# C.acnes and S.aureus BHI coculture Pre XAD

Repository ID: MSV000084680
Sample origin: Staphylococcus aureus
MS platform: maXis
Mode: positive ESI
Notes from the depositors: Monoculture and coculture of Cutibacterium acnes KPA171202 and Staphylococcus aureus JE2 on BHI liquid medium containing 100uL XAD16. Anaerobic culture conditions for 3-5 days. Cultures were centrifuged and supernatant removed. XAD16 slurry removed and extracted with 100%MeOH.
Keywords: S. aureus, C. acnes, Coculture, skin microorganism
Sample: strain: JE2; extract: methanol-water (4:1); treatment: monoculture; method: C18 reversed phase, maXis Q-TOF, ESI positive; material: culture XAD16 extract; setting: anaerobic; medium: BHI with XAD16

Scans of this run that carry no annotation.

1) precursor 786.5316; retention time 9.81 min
strong (>30%): 124.0871 125.0825
medium (5-30%): 551.3262 607.3888 495.2661 663.4519 608.3947 552.3267
weak (<5%): 122.0976 123.0944 496.2671 664.4624 127.0897 609.4059

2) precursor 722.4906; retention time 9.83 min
strong (>30%): 551.3275 495.2656 685.4348 607.3905 663.4525 552.3318 608.3936
medium (5-30%): 496.2686 664.4584 439.2021 553.3344 609.3962
weak (<5%): 497.2720 440.2068 686.4341 665.4559 383.1419

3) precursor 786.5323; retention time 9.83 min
strong (>30%): 124.0867
medium (5-30%): 125.0812 551.3285 607.3882 495.2662 663.4492 664.4572 552.3347 608.3940 496.2692
weak (<5%): 439.2089 105.0699 609.3972 122.0955 665.4586 123.0936 497.2780 126.0801

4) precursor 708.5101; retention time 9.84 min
strong (>30%): 495.2658 551.3307 607.3919 663.4511 608.3958
medium (5-30%): 552.3313 244.1317 496.2686 439.1985 664.4620 708.5015 497.2664 440.2189
weak (<5%): 553.3311 665.4720 245.1300 367.2056 147.1162

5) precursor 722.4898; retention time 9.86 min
strong (>30%): 551.3278 495.2649 685.4349 607.3903 663.4523 552.3315 608.3937
medium (5-30%): 496.2686 664.4568 439.2029 553.3342 609.3989
weak (<5%): 440.2078 497.2702 686.4386 665.4598 383.1407

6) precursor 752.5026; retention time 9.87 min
strong (>30%): 551.3283 495.2646 607.3875 663.4528 552.3296
medium (5-30%): 608.3920 664.4545 496.2684 439.1999 685.4356 686.4360 609.3918 440.2066
weak (<5%): 497.2581 553.3306 665.4509 288.1168 383.1306

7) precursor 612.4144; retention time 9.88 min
strong (>30%): 612.4128 233.1757
medium (5-30%): 308.1499 447.2898 389.2512 175.1296 390.2521 313.2014 505.3360 117.0893 563.3878 554.4000 564.3815 448.2989 331.1977 244.1288 558.0174 489.3423

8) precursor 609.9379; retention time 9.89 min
strong (>30%): 233.1747 175.1321 447.2931 117.0899 389.2438 331.2060 505.3266
medium (5-30%): 495.2679 310.3103 308.1466 280.1517 306.1382 241.1029 608.3774 496.2868 313.1922 607.3809 439.2024

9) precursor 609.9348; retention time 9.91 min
strong (>30%): 447.2940 389.2498 505.3387 175.1349 291.2162 233.1729 117.0916 115.0769
medium (5-30%): 563.3718 495.2750 608.3676 495.2592 390.2545 607.3836 308.1535 371.2404 429.2822 387.2513

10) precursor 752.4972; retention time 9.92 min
strong (>30%): 551.3268 607.3872 495.2653 663.4535 552.3305 664.4598
medium (5-30%): 496.2690 439.2065 608.3955 685.4277 497.2713 665.4517 686.4336 609.4011 553.3350
weak (<5%): 227.1080 440.2089 610.3976

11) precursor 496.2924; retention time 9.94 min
strong (>30%): 496.2950
weak (<5%): 233.1318 419.2509 107.0880 309.3221 238.1168 355.1256 167.0945 231.1236 203.1394 254.1081

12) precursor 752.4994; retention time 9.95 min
strong (>30%): 607.3928 551.3292 495.2662 552.3324 663.4505 664.4561
medium (5-30%): 608.3975 685.4367 496.2691 439.1987 553.3344 686.4423 440.2101 497.2668 749.5510
weak (<5%): 666.4605 139.0860 226.0631

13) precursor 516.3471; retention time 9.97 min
strong (>30%): 403.2024 516.3461
medium (5-30%): 404.2047 347.1432 459.2659 213.0783 157.1213 118.0846 215.1628 291.0822 139.0767 211.0577 295.1948 348.1540 429.2948 418.2450 353.2299 197.0805

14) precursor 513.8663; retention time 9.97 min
strong (>30%): 157.1228 213.0762 256.2653 215.1656
medium (5-30%): 313.1987 211.0686 371.2451 181.0581 283.1481 511.3875 115.0763 403.2036 411.2677 321.1404 98.9776 169.1300 429.2795 163.1196

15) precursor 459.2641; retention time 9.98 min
strong (>30%): 291.0791 347.1392 403.2008 457.3502
medium (5-30%): 404.1995 348.1431 292.0893 132.1025 459.2634 180.0986 148.0582 189.1284 456.4483
weak (<5%): 151.1486

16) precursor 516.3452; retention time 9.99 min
strong (>30%): 516.3452 403.2018 157.1233
medium (5-30%): 404.2101 459.2662 347.1341 115.0757 273.1692 429.2843 213.0806 371.2373 100.0858 452.2975 411.2709 186.1192 249.0232 469.3098 118.0896

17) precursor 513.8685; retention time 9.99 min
strong (>30%): 157.1214 429.2865 371.2349 213.0737 487.3322 149.0593 115.0760 185.0785 197.0815 353.1955 447.2895
medium (5-30%): 179.0655 256.2639 283.2680 453.2543 116.0690 233.1753 469.3102

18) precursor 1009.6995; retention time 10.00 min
strong (>30%): 1009.7028
medium (5-30%): 157.1238
weak (<5%): 349.1670 349.1924 158.1257 347.2916 350.1950 407.2929 1006.7700 352.2134 290.1984

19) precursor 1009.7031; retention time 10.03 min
strong (>30%): 1009.6992
medium (5-30%): 157.1246 117.0927 175.1346
weak (<5%): 348.1913 331.2498 138.0644 340.1871 344.1989

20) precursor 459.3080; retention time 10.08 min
strong (>30%): 459.3059 457.3500
weak (<5%): 441.3096 280.2256 347.1363 209.1026 416.3181 209.1586 301.1187 142.0657

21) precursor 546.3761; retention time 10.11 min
strong (>30%): 546.3768 434.2524 185.0826
medium (5-30%): 183.0662 276.1605 544.3622 437.2152 167.0686 217.1170 235.1309 266.1452 377.1811 139.0751 378.2241 178.0859 258.1477 376.1884 435.2498

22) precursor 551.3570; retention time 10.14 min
strong (>30%): 551.3548 185.0807 378.2263 276.1603
medium (5-30%): 139.0761 491.3283 258.1486 304.1520 183.0647 217.1227 549.3398 121.0680 186.0856 379.2191 439.2273 437.2198 137.0576 332.2169

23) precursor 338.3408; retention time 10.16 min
strong (>30%): 224.1277 336.2531
medium (5-30%): 225.1312 111.1199
weak (<5%): 178.1222 336.1891 254.1356 293.1778 100.0791 281.1662 194.0775 136.1079 125.9996 160.0436 152.1065 326.1823 195.0864 265.2524

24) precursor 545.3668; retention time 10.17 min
strong (>30%): 545.3686
medium (5-30%): 157.1212 183.0631 139.0751 185.0789 201.0766 227.0923 306.1317 371.2285 135.0838 165.0612 429.2825 132.1003 371.2597 229.1560 221.1347 311.1467 236.1250

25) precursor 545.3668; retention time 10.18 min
strong (>30%): 545.3667
medium (5-30%): 115.0757 183.0666 157.1230 429.2813
weak (<5%): 185.0801 295.1819 117.0928 215.1635 505.3366 119.0882 411.2720 371.2361 543.3043 432.2273 184.0688 109.1029 542.5463

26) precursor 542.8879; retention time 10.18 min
strong (>30%): 157.1232
medium (5-30%): 371.2403 183.0644 540.5289 482.3835 370.2562 258.1346 487.3181 215.1603 115.0751 216.0938 353.2220 240.1245 541.2196 485.3070 469.3138 429.2858 177.0888

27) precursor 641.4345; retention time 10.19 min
strong (>30%): 641.4365 280.1523
medium (5-30%): 389.2524 505.3326 234.1443 262.1432 477.3118 175.1332 117.0923 233.1738 639.4504 313.2003 157.1197 445.2774 390.2580 278.1372 564.3904 283.2642

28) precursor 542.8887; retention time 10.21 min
strong (>30%): 157.1216 482.3877 215.1654
medium (5-30%): 540.5342 371.2413 256.2589 429.2812 487.3183 233.1736 370.2536 207.0987 483.3893 206.1398 258.1353 311.2910 216.1672 411.2703 183.0665

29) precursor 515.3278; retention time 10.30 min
strong (>30%): 403.2039 347.1398 291.0805
medium (5-30%): 404.2066 197.0366 459.2716 348.1397 515.3267 121.1031 149.0223 291.1419 329.1183 251.1422 125.0988 132.1009 512.5242 292.0737 210.1414

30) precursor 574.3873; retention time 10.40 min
strong (>30%): 574.3879
medium (5-30%): 157.1230 241.0705 572.0302 223.0604 215.1644 132.1037 239.0576 115.0766 331.2123 195.0628 175.1336 295.1870 371.2329 173.0904 255.1568 487.3361
weak (<5%): 169.0549

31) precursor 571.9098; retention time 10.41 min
strong (>30%): 157.1217 215.1634
medium (5-30%): 429.2828 371.2359 568.5681 569.4196 158.1234 132.1028 505.3383 487.3260 273.2068 221.0393 569.5618 353.2355 411.2600 241.0677 313.1953 259.2485

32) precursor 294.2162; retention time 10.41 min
strong (>30%): 249.1613 294.2186 221.1663 250.1643
medium (5-30%): 125.0690 137.0703 292.2067 247.1400 248.1435 126.0924 193.1396 124.1123 162.1029 165.1037 222.1734 211.9653 253.0746 97.1017

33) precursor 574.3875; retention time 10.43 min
strong (>30%): 574.3881
medium (5-30%): 157.1226
weak (<5%): 215.1635 115.0770 429.2829 563.3724 487.3206 553.3605 545.3742 273.2038 411.2675 239.0542 241.0746 372.2466 99.0801 223.0640 353.2281 297.1364

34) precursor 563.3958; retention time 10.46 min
strong (>30%): 560.5208 157.1219 282.2783 310.3098
medium (5-30%): 561.5218 299.3057 327.3341 371.2368 281.2972 311.3128 215.1643 309.3293 561.3950 117.0884 560.3972 563.3954 233.1756 291.2127

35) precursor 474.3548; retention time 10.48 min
strong (>30%): 474.3529 362.2285
medium (5-30%): 471.3661 250.1017 472.3719 432.2092 155.0689 363.2301 360.2153 294.1679
weak (<5%): 232.0956 472.3427 223.1792 144.0856 325.0803 417.2765 413.1614 364.2272

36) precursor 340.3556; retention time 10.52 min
strong (>30%): 340.3568 338.2832
medium (5-30%): 134.0945 144.1351 256.2647 158.1566 102.0937
weak (<5%): 135.1077 238.1428 194.1519 296.1208 101.0617 338.3438 123.0786 148.9793 231.1129 168.0636 132.1035

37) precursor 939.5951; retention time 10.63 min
strong (>30%): 939.5938
medium (5-30%): 937.5870 564.2326 613.3080 415.1815 640.4293 676.3630 188.1174 527.2949 511.2977 97.1031 584.3527 658.2289

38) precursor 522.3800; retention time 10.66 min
strong (>30%): 149.0229
medium (5-30%): 132.1004 167.0356 150.0268 519.4247
weak (<5%): 107.0487 109.1031 292.1779 519.4000 237.1488 421.1523 197.0810 376.0968 112.0490 343.2252 107.0846 409.3233 239.1387

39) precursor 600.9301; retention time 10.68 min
strong (>30%): 157.1210 215.1655 429.2833
medium (5-30%): 371.2422 115.0762 158.1247 273.2082 353.2289 295.1866 233.1721 313.1981 175.1321 117.0913 411.2649 469.3124 372.2393 331.2182 252.9459

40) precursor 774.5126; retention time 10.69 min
strong (>30%): 774.5138
medium (5-30%): 714.4880 334.1615 219.1739 715.5007 352.1758 772.4986 712.4778 288.1570 132.0992 602.3722 167.1235 339.1456 316.1122 316.1569 542.3498 171.0635 662.3764

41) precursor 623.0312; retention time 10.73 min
strong (>30%): 623.0329 540.0061 477.9898 558.0167
medium (5-30%): 475.9942 393.9698 415.9703 455.9857 413.9768 541.0057 331.9548 289.9427 351.9618 457.9799
weak (<5%): 353.9535 287.9484 291.9399 559.0197

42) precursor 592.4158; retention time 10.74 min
strong (>30%): 157.1225 213.0729 327.3353 310.3091 533.3790 309.3247 215.1641
medium (5-30%): 534.3785 429.2792 371.2397 311.3112 158.1253 214.0826 481.2717 589.4567 107.0492 421.2543 328.3299

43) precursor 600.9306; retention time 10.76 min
strong (>30%): 157.1218 215.1639 429.2831
medium (5-30%): 371.2403 295.1893 117.0924 469.3044 353.2360 233.1746 273.2051 331.2419 488.3316 545.3624 389.2542 487.3247 216.1708 175.1342 235.1604

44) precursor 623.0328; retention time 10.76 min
strong (>30%): 540.0056 623.0319 477.9882
medium (5-30%): 558.0159 393.9708 455.9878 475.9938 415.9716 413.9770 331.9540 541.0106 351.9610 353.9568 478.9835 289.9434 457.9825
weak (<5%): 395.9677 559.0193

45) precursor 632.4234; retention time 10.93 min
strong (>30%): 632.4274 157.1250
medium (5-30%): 429.2877 159.1396 115.0786 371.2408 313.2015 273.1640 447.3087 630.5161 469.3218 487.3401 527.4371 323.2291 547.3333 311.1387 333.2810 630.2115

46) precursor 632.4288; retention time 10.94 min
strong (>30%): 632.4290
medium (5-30%): 157.1235 215.1655 115.0745 353.2253 629.5621 411.2677 295.1866
weak (<5%): 97.0647 206.1396 527.3521 158.1212 371.2377 117.0960 487.3150 469.3086 273.2077 545.3627

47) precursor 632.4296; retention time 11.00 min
strong (>30%): 632.4288
medium (5-30%): 157.1225
weak (<5%): 429.2810 206.1413 115.0763 371.2406 295.1858 487.3243 411.2727 215.1610 255.1551 177.1185 353.2306 372.2477 273.2001 132.1022 216.1651 611.3887

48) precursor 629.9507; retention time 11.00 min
strong (>30%): 157.1217
medium (5-30%): 215.1630 371.2404 429.2827 206.1384 158.1244 115.0758 273.2078 233.1731 353.2325 175.1346 430.2809 177.1159 603.3929 99.0819 117.0936 331.2423 585.4096

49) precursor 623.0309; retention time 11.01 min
strong (>30%): 540.0062 623.0317 477.9904 558.0179
medium (5-30%): 393.9702 475.9917 455.9848 415.9760 541.0116 413.9756 351.9611 373.9607 331.9524 559.0219 457.9846 290.9269 311.9461 352.9408

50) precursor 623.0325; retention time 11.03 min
strong (>30%): 623.0308 540.0066 477.9872 558.0162
medium (5-30%): 415.9714 455.9856 393.9730 475.9903 413.9733 331.9502 541.0127 351.9620 329.9600 457.9819 157.1218 287.9503
weak (<5%): 289.9438 269.9346

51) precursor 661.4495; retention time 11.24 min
strong (>30%): 661.4478 157.1238
medium (5-30%): 215.1661 659.5203 295.1863 372.2567 429.2905 487.3210 264.1874 551.3199 659.3950 354.2357
weak (<5%): 132.1075 216.1720 206.1424 659.4327 283.2785 601.3864

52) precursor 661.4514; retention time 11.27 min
strong (>30%): 661.4482
medium (5-30%): 157.1230 371.2409 429.2836 273.2047 353.2344 487.3207
weak (<5%): 158.1243 215.1613 495.2771 659.5090 99.0822 255.1567 551.3381 115.0739 545.3635 659.5663 608.4040

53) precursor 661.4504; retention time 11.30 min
strong (>30%): 661.4506
medium (5-30%): 157.1222
weak (<5%): 215.1650 659.5134 177.1181 206.1401 158.1244 295.1914 353.2329 371.2381 659.4678 235.1568 429.2855 273.1960 216.1704 197.1186 411.2701 99.0809

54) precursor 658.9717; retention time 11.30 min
strong (>30%): 157.1220 215.1658
medium (5-30%): 429.2864 233.1740 273.2084 206.1414 487.3228 175.1282 371.2420 115.0741 295.1859 216.1689 411.2676 657.4164 234.1791 447.2899 177.1185 331.2514

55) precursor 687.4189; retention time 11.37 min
strong (>30%): 687.4138
medium (5-30%): 685.4379 405.2256 300.0850
weak (<5%): 440.1893 515.3663 434.1876 319.1374 165.1025 289.1098 298.1393

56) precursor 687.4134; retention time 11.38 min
strong (>30%): 687.4120
medium (5-30%): 685.4324 481.2544 223.0623 355.0726
weak (<5%): 206.1419 359.0297 122.0534 361.2729 227.1393 147.0798 382.2102 217.1192 411.1661

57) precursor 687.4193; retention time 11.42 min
strong (>30%): 687.4146
medium (5-30%): 685.4368
weak (<5%): 365.2764 207.0588 101.0729 176.0705 324.0614 153.0148 390.1075

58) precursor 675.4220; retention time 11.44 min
strong (>30%): 675.4207
medium (5-30%): 673.5369 673.4904 673.4553 430.0632 177.0595 105.0672 513.2947 100.0759 131.0306 509.1647 280.1561
weak (<5%): 288.1212 547.3107 185.0930 267.0765 293.1508 560.1840

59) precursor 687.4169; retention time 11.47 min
strong (>30%): 687.4172
medium (5-30%): 685.4413 167.0644 225.0398 132.0078 212.0830 669.3976 411.2954 384.1456 415.2415 271.2307 294.1475 405.2772 233.0305 646.3625 296.0806 481.2682

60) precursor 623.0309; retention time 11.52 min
strong (>30%): 540.0051 623.0374 558.0154 477.9882 393.9714
medium (5-30%): 415.9776 475.9898 455.9841 541.0082 331.9543 413.9774 391.9733 291.9362 351.9610 457.9791 274.9262 478.9783 373.9557

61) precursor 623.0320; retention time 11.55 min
strong (>30%): 540.0062 623.0316 477.9873
medium (5-30%): 558.0129 413.9756 455.9917 475.9908 393.9707 331.9561 541.0136 289.9454 415.9738 351.9590 353.9517 478.9853 457.9795 391.9667 267.9341

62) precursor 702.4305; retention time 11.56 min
strong (>30%): 702.4337
medium (5-30%): 589.3877 312.1430 239.1265 441.2306 591.2865 335.0704 123.0425 135.9748 389.2008 211.0942 428.1537 490.1940

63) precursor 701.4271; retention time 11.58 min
strong (>30%): 701.4293
weak (<5%): 699.4071 229.0413 465.2261 170.0866

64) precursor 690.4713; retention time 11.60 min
strong (>30%): 690.4686 157.1235
medium (5-30%): 215.1604 233.1724 177.1205 115.0749 487.3214 620.5144 331.2516 688.4030 306.1351 527.3463 625.2589 153.0487 356.1396 363.1744 371.2304 380.2569

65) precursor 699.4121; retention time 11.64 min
strong (>30%): 699.4141
medium (5-30%): 696.2850 133.9765 373.2810 153.1297 277.1377 662.4358 679.4661 149.0647

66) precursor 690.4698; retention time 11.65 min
strong (>30%): 690.4693
medium (5-30%): 157.1236 215.1605 487.3214 429.2850 115.0736 371.2313
weak (<5%): 295.1868 688.4761 273.2130 411.2666 309.2979 218.1899 158.1325 233.1735 315.0852 650.9751 176.1370

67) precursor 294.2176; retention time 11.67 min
strong (>30%): 249.1608 294.2204 221.1656
medium (5-30%): 247.1428 137.0701 193.1353 292.1992 125.0725 237.1293 254.1404 250.1660 222.1646 248.2411 180.1097 219.0962 248.1433 191.1127 224.1663

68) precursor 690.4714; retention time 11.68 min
strong (>30%): 690.4695
medium (5-30%): 157.1221 215.1618
weak (<5%): 371.2365 206.1379 115.0763 313.1993 233.1781 158.1238 429.2819 353.2236 235.1679 295.1850 216.1636 469.3291 177.1182 688.6262 117.0930

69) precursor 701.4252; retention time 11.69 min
strong (>30%): 701.4295 699.4069
weak (<5%): 699.2429 356.0696 549.2117 550.9349 318.0845 566.1993

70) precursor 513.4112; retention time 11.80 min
strong (>30%): 513.4116
weak (<5%): 380.1328 310.1178 443.2625 348.1882

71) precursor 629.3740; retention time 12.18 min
strong (>30%): 629.3721
medium (5-30%): 627.3408 559.5167 493.0545 585.5334 195.9863
weak (<5%): 587.5621 583.2474 626.3228 379.2430 373.0813 532.1935 421.2165

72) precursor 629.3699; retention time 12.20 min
strong (>30%): 629.3680
medium (5-30%): 498.2901 230.0802 173.1561
weak (<5%): 245.1121 301.0720 300.0605

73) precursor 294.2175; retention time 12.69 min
strong (>30%): 249.1591 294.2157
medium (5-30%): 247.1451 250.1567 221.1623 137.0712 125.0730 237.1203 193.1339 134.0968 292.2031 162.0901 124.0767 219.1472 211.0986 251.1669
weak (<5%): 205.1383 192.1194

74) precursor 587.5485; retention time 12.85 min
strong (>30%): 587.5496
weak (<5%): 164.9942 527.4842 267.1360 501.2091 211.0895 495.1699 252.1241
